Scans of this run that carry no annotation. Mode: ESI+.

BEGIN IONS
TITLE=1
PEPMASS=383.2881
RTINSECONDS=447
83.084 54
132.999 97
185.139 100
236.154 51
338.338 69
367.343 83
END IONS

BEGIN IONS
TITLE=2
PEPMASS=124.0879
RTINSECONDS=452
107.063 6
124.088 100
END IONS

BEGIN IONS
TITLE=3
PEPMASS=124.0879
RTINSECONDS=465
123.046 7
123.097 21
124.041 5
124.088 100
END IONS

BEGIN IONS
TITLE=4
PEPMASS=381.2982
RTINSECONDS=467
99.081 9
149.135 7
192.985 12
198.164 9
338.342 28
379.250 6
381.302 100
END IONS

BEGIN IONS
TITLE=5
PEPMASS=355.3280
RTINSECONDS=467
75.027 10
79.022 6
95.015 13
117.072 20
132.095 9
145.109 7
147.083 12
177.164 7
215.872 8
275.205 6
281.301 8
303.798 9
304.263 9
313.293 38
314.290 6
315.117 6
315.286 9
331.305 100
332.304 20
332.361 10
349.313 8
355.324 17
END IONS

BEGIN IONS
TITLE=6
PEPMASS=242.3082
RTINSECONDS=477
85.102 100
END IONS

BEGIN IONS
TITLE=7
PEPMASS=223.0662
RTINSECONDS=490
105.071 44
109.066 51
132.955 36
155.966 36
156.980 47
177.964 33
178.952 31
190.996 26
198.973 29
199.980 46
200.970 29
205.194 41
207.033 23
223.067 100
END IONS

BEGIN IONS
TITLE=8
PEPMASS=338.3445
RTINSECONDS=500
79.054 11
81.071 9
83.087 16
86.059 12
97.064 9
97.101 12
111.085 11
125.099 8
153.127 7
177.114 9
184.176 11
212.210 8
223.209 10
236.882 7
237.221 12
240.780 7
254.253 9
292.117 8
303.305 22
321.285 7
321.311 16
338.341 100
END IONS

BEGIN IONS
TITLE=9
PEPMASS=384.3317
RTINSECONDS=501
83.084 7
84.084 7
85.102 4
97.062 7
109.068 8
111.111 6
208.033 5
295.190 4
338.348 11
382.439 4
384.331 100
END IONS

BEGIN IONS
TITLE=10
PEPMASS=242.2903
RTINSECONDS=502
85.101 100
130.051 21
131.964 30
223.177 17
END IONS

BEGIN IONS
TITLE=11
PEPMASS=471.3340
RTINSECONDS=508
83.088 5
148.119 6
159.116 8
161.090 5
165.033 8
203.029 6
203.144 6
251.049 6
271.149 6
291.121 5
297.254 7
321.154 7
349.213 6
468.314 12
468.538 6
469.334 6
469.406 5
469.468 5
471.335 100
END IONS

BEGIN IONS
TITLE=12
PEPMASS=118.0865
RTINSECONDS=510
91.108 15
118.085 100
END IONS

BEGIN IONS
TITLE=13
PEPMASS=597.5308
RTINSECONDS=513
87.046 87
116.088 45
117.092 100
133.082 47
157.125 52
165.103 34
165.985 33
183.136 51
204.127 31
227.210 38
278.214 35
284.705 38
291.217 42
310.304 39
311.314 44
312.305 37
313.328 30
320.214 33
330.304 27
518.412 32
559.229 35
595.590 32
END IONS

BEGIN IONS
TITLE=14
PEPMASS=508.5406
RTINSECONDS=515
89.058 74
93.069 59
95.016 63
126.000 61
156.083 57
177.116 61
217.151 100
223.128 48
231.083 72
240.897 85
256.264 100
313.320 57
357.268 57
449.371 61
482.828 54
499.837 72
505.234 63
505.288 83
505.477 91
506.338 85
506.434 52
506.471 89
END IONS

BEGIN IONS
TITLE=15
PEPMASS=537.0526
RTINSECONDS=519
88.049 8
117.091 30
133.088 8
157.106 11
186.104 10
186.121 10
211.975 8
224.170 9
225.044 13
244.166 9
255.231 8
268.296 7
281.292 19
282.281 100
283.281 12
299.307 17
300.314 8
328.346 11
357.063 8
373.097 12
534.365 15
535.542 9
END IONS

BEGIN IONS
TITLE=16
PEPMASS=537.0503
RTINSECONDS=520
81.023 9
87.042 9
117.092 33
127.148 9
137.109 10
175.133 19
186.127 28
195.804 10
233.139 10
256.255 11
281.292 13
282.281 100
283.279 9
299.065 15
299.304 34
331.080 9
355.209 10
364.201 9
371.112 12
373.115 11
480.339 9
534.314 9
END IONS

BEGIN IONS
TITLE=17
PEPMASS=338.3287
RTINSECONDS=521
97.102 78
111.080 100
114.091 75
125.095 84
128.106 91
142.122 94
153.123 84
155.083 78
155.181 72
170.156 75
177.103 69
196.055 78
196.175 94
201.867 66
203.145 50
209.232 81
293.313 69
303.299 72
304.862 50
321.309 62
322.318 62
331.990 50
END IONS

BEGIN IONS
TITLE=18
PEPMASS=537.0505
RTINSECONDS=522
87.045 20
99.113 9
117.091 13
157.103 9
175.131 29
215.141 17
234.985 9
266.994 8
281.292 10
282.279 100
283.286 15
285.305 10
287.810 10
299.307 20
302.207 10
311.290 9
331.214 13
355.070 11
356.070 12
371.112 9
487.334 10
534.380 10
END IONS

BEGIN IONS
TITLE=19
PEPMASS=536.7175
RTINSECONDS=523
81.032 41
87.044 20
95.087 11
117.087 41
133.087 11
157.096 10
166.127 11
186.124 25
204.153 11
215.144 16
225.051 13
231.162 10
244.175 18
257.274 14
279.214 16
282.280 100
299.058 11
299.301 24
300.313 13
355.070 16
371.099 30
443.366 11
END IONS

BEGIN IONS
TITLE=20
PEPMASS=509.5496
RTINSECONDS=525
89.062 16
95.049 6
127.080 10
157.126 8
174.006 8
175.136 7
197.132 7
244.198 7
254.245 6
256.270 16
267.163 6
284.295 36
299.242 8
320.200 6
327.195 6
463.227 8
496.300 7
504.509 6
506.334 6
507.325 9
507.356 13
509.550 100
END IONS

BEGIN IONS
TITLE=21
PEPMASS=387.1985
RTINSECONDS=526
124.087 7
149.095 5
174.969 6
177.113 8
201.104 6
227.221 10
231.208 6
257.246 10
283.168 17
283.262 10
299.056 5
339.358 21
340.350 5
341.142 6
341.203 14
385.258 42
385.346 6
387.200 100
END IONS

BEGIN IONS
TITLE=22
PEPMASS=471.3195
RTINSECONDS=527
84.046 66
98.985 88
162.902 56
184.117 78
248.246 72
290.079 100
296.706 63
307.341 50
336.817 50
410.303 72
END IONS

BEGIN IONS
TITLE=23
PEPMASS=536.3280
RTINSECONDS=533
134.085 8
153.062 9
216.144 9
216.919 18
233.065 7
253.044 31
271.051 7
274.282 11
281.294 13
282.281 100
283.282 20
299.308 24
309.108 31
310.107 8
311.093 7
365.162 20
393.138 9
421.222 22
477.297 17
478.301 13
529.910 7
533.546 7
END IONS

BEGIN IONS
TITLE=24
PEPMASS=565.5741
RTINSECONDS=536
117.086 12
157.108 8
157.125 8
175.134 12
176.148 8
186.123 22
212.244 10
215.143 8
273.199 9
281.292 15
282.280 90
283.261 17
283.283 26
284.290 8
299.301 15
309.324 15
310.311 72
311.312 28
327.331 20
328.342 14
563.334 8
565.568 100
END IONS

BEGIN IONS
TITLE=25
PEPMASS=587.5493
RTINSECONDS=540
90.976 9
101.097 7
137.136 10
157.902 7
175.132 9
177.117 11
243.950 9
295.184 7
314.199 8
319.151 8
363.055 7
370.796 8
531.204 10
531.241 13
557.489 7
558.018 11
565.467 10
570.216 9
584.534 15
585.470 15
586.038 9
587.554 100
END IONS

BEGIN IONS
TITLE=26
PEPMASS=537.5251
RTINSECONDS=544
87.044 14
109.100 4
150.090 5
169.029 5
223.061 8
225.044 6
263.063 5
270.284 5
281.263 4
281.294 7
282.225 6
282.278 100
283.284 20
299.058 5
299.305 5
311.070 4
356.079 5
359.261 4
371.107 5
372.099 9
457.351 5
499.283 5
END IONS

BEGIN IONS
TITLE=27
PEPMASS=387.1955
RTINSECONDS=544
127.079 5
133.086 7
191.179 5
267.229 5
267.875 7
272.057 6
295.187 5
295.246 5
339.345 26
341.198 22
371.373 7
385.258 25
385.374 6
387.194 100
END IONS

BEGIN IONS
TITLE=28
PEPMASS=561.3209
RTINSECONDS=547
281.295 14
282.280 87
283.279 3
299.307 14
309.326 14
310.312 100
311.311 4
327.337 13
559.390 9
561.322 8
END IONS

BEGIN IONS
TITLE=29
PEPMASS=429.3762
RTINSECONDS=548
113.132 10
117.092 7
131.094 9
153.166 5
161.110 8
165.090 6
168.136 8
173.095 8
175.082 8
179.069 9
181.083 7
203.801 5
233.167 6
289.208 5
303.220 6
304.232 6
354.339 14
382.323 6
426.322 6
427.130 6
427.303 100
429.382 10
END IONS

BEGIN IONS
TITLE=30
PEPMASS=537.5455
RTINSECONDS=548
87.045 10
111.081 7
116.998 6
133.102 6
225.043 6
280.874 8
281.297 7
282.280 100
283.277 21
285.088 7
299.306 35
310.308 5
311.299 6
372.103 8
390.186 6
396.277 5
421.242 5
479.340 7
496.042 5
534.431 6
534.476 6
534.525 8
END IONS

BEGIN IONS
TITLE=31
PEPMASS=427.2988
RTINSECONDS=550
98.987 7
131.075 7
137.131 6
139.068 5
163.085 4
165.090 16
166.095 7
167.070 8
205.149 5
255.158 7
355.069 7
427.303 100
END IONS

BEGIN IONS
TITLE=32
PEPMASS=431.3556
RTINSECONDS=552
98.987 26
151.074 32
161.063 9
163.117 13
165.056 26
166.054 8
167.072 100
175.019 8
177.047 10
177.098 8
177.131 8
189.086 7
193.084 14
194.116 9
207.141 8
213.124 7
231.055 12
263.124 7
413.346 7
429.290 21
429.359 7
431.350 72
END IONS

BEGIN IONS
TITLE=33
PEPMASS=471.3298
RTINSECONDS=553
81.070 5
191.183 4
250.071 3
251.016 4
282.808 3
284.817 2
361.304 3
403.053 4
420.840 7
428.249 5
452.328 4
456.413 5
468.270 5
469.264 3
469.320 27
469.438 3
471.329 100
END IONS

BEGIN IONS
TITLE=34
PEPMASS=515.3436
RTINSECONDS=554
79.018 56
84.048 54
98.986 44
117.091 71
124.085 48
188.900 44
199.018 38
213.001 46
251.231 35
277.296 37
293.209 58
335.215 44
348.256 38
512.252 52
512.422 44
512.504 100
513.288 37
513.316 46
513.393 46
513.504 56
END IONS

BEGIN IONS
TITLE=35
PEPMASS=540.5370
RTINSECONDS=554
87.037 6
89.052 7
90.981 7
133.088 7
177.089 7
193.122 6
256.261 14
269.137 7
280.252 8
282.279 100
283.281 29
284.287 7
310.315 7
311.299 7
447.019 6
508.187 7
537.256 10
537.535 34
538.347 11
538.428 10
538.547 31
538.845 14
END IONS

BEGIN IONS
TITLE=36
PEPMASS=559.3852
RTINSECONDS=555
81.034 8
85.099 7
183.058 7
199.154 5
227.201 10
278.070 4
312.300 8
379.249 7
389.116 5
415.099 6
458.285 5
461.443 7
482.560 5
515.313 14
518.454 12
539.234 5
541.447 7
556.376 10
556.525 10
557.414 13
557.447 13
559.378 100
END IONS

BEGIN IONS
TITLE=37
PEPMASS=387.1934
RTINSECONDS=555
80.948 12
83.086 9
96.090 6
145.898 7
184.895 5
295.198 7
299.060 5
311.224 9
322.314 4
339.343 16
339.967 5
341.196 22
371.185 5
371.232 5
385.257 12
385.291 15
387.199 100
END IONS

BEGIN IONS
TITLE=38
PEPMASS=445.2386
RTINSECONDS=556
133.042 4
135.114 5
149.026 6
187.119 5
239.028 8
342.197 3
385.235 5
399.244 5
400.240 9
428.261 4
430.091 4
443.247 6
443.299 38
445.240 100
END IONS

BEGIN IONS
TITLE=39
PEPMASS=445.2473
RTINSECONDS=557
107.966 31
119.048 15
131.161 22
191.142 17
199.066 18
266.288 15
275.166 29
299.163 17
320.251 23
353.231 18
359.035 21
381.808 31
399.231 41
400.225 15
443.227 18
443.284 86
443.328 100
443.427 17
END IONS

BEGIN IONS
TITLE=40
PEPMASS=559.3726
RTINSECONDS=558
87.047 100
90.977 35
124.083 70
146.114 32
147.079 43
175.128 28
195.135 24
203.130 34
279.227 33
280.266 26
290.827 38
311.293 36
400.238 25
441.279 26
451.171 33
487.545 38
514.376 26
538.541 36
556.372 27
556.410 43
556.528 25
557.470 56
END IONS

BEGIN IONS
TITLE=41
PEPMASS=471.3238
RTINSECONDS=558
85.102 53
87.047 55
96.092 100
133.091 92
135.113 71
222.168 63
287.005 58
311.299 45
320.842 47
337.226 47
363.171 47
382.218 58
403.744 55
410.758 45
425.311 42
453.314 55
453.338 82
468.427 76
468.496 61
469.449 53
END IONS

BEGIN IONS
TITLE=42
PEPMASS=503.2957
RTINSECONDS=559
86.098 18
155.104 12
182.068 15
205.189 16
219.199 20
242.286 21
254.242 23
269.002 14
273.152 17
317.104 15
340.304 26
398.110 18
399.242 13
455.200 13
457.277 24
458.299 16
485.346 25
501.334 100
501.373 35
END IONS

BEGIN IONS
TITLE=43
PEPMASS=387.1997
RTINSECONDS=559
80.950 6
133.104 11
190.893 5
200.085 6
222.100 5
243.126 6
283.144 5
303.084 5
339.251 7
341.198 5
342.199 6
356.911 7
384.334 6
385.257 36
385.343 6
387.196 100
END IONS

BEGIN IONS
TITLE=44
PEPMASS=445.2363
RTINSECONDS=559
149.021 14
165.095 21
167.069 16
178.125 10
190.897 13
208.003 10
399.244 43
401.223 9
440.325 9
442.361 12
442.433 14
443.326 100
END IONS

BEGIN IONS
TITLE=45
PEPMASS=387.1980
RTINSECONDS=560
100.077 4
121.142 5
147.114 3
149.094 5
149.122 3
168.076 5
193.195 6
197.203 5
283.165 5
284.810 4
285.157 4
297.080 5
304.672 7
315.211 3
339.335 4
339.362 8
341.186 9
342.196 5
385.255 37
385.292 19
385.352 4
387.200 100
END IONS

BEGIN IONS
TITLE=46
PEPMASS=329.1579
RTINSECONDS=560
162.909 7
207.122 5
266.214 6
282.288 6
283.149 16
285.814 6
329.155 100
END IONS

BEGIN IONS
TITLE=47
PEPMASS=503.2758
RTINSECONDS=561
91.055 34
148.109 28
168.077 22
243.116 42
335.221 30
349.267 28
358.243 37
409.104 30
415.226 22
449.299 29
457.221 27
457.278 100
496.955 37
501.333 76
501.395 41
501.447 41
END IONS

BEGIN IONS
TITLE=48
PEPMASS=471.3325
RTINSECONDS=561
96.081 6
135.079 3
146.097 3
227.170 3
227.225 2
247.222 4
270.251 4
282.983 6
284.177 4
284.818 4
300.263 3
308.881 3
395.329 4
427.231 3
455.360 3
467.546 3
468.384 3
469.237 4
469.361 4
469.444 3
471.331 100
END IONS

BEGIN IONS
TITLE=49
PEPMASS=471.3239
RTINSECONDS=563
84.082 3
140.958 6
162.906 4
173.019 4
179.091 5
287.964 3
302.080 6
302.286 4
347.686 4
348.285 4
387.233 3
401.003 4
401.147 3
406.336 3
420.112 7
469.320 7
471.329 100
END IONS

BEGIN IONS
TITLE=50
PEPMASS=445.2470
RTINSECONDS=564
107.967 6
121.027 6
140.064 7
142.843 8
149.023 7
341.190 12
342.196 7
369.214 5
383.185 6
399.227 17
400.242 16
430.093 9
442.445 10
443.277 13
443.332 37
445.242 100
END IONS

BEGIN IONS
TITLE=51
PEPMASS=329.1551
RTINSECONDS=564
98.985 7
107.087 7
180.919 9
283.161 9
284.164 8
288.832 9
308.838 6
311.322 10
312.247 7
327.215 9
327.279 16
327.370 9
329.159 100
END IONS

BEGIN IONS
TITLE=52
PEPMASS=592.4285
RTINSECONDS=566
84.044 23
86.098 16
87.046 16
193.147 27
219.184 18
236.235 19
244.768 20
253.849 32
283.274 23
297.084 17
308.305 18
309.161 20
310.311 78
311.295 56
339.348 20
548.342 18
576.568 23
588.907 24
589.386 100
589.932 22
590.361 33
590.422 27
END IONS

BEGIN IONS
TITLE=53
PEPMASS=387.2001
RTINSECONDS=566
161.132 4
166.111 4
182.116 5
304.975 5
385.160 4
385.258 31
385.295 20
385.349 7
387.199 100
END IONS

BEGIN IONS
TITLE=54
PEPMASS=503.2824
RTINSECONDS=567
86.098 9
89.060 6
130.970 7
138.094 6
203.093 6
243.277 8
333.142 5
334.896 7
336.991 7
368.227 6
383.185 11
394.406 5
399.238 6
431.381 7
457.291 17
459.329 7
471.973 5
476.426 9
497.836 6
501.298 9
501.377 23
503.283 100
END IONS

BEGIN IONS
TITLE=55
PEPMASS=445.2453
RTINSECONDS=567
87.042 8
90.979 7
195.114 7
225.051 7
243.081 5
266.142 6
275.121 5
341.191 6
343.016 4
357.189 5
385.180 6
401.252 8
442.461 4
443.337 34
445.240 100
END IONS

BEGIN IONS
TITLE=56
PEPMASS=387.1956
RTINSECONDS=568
161.097 7
166.172 7
184.214 11
207.066 7
220.866 8
223.054 7
229.084 10
239.840 10
258.204 7
272.241 6
317.239 10
324.948 6
341.196 33
371.230 7
371.376 7
374.925 6
385.253 43
385.293 41
387.199 100
END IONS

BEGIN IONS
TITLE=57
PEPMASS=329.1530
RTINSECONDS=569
85.097 4
87.043 4
263.888 5
285.167 11
309.196 4
327.255 6
329.157 100
END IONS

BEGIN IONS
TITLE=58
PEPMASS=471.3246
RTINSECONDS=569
121.102 5
138.137 7
210.924 10
252.265 8
287.830 4
298.263 7
401.004 5
408.296 10
408.353 4
412.713 8
414.192 8
430.980 6
468.335 4
468.545 12
469.347 5
471.330 100
END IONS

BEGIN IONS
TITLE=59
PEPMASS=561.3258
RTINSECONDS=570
121.066 5
222.977 4
232.118 6
282.277 27
299.305 6
310.309 39
311.181 5
327.337 12
345.762 4
347.188 4
399.245 5
404.137 4
424.406 7
460.798 6
471.338 6
504.290 4
513.292 4
515.315 10
518.994 6
559.381 51
559.517 17
561.319 100
END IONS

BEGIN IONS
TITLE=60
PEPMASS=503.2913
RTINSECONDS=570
87.043 29
107.968 17
204.091 23
227.055 29
233.154 28
290.832 26
307.221 25
315.120 23
318.177 18
347.165 17
386.261 23
399.241 23
428.812 16
457.277 56
458.277 32
484.348 21
485.343 23
485.540 16
501.339 52
501.377 100
501.459 22
501.519 18
END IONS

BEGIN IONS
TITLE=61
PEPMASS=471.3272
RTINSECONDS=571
107.088 6
148.991 9
155.030 12
158.964 6
190.874 5
258.827 5
300.987 9
329.821 6
423.319 6
430.979 5
466.548 6
468.337 6
468.490 9
468.529 6
468.786 6
469.343 5
471.331 100
END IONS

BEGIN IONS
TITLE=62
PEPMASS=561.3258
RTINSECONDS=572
85.102 5
95.085 5
139.072 5
168.084 4
211.113 5
282.276 30
294.281 5
310.311 31
344.767 4
346.954 4
354.248 4
360.068 4
457.284 6
495.021 5
503.350 6
515.324 10
528.579 5
536.358 4
558.413 5
559.380 100
559.523 25
561.325 71
END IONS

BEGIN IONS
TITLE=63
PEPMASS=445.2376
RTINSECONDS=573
87.042 6
97.104 6
109.107 5
140.047 6
206.873 3
345.191 4
399.192 4
399.244 3
442.423 6
443.295 27
445.242 100
END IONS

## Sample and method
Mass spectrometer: maXis
Study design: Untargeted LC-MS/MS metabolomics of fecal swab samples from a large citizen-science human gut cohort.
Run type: blank
Data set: AmericanGut3K dataset
MassIVE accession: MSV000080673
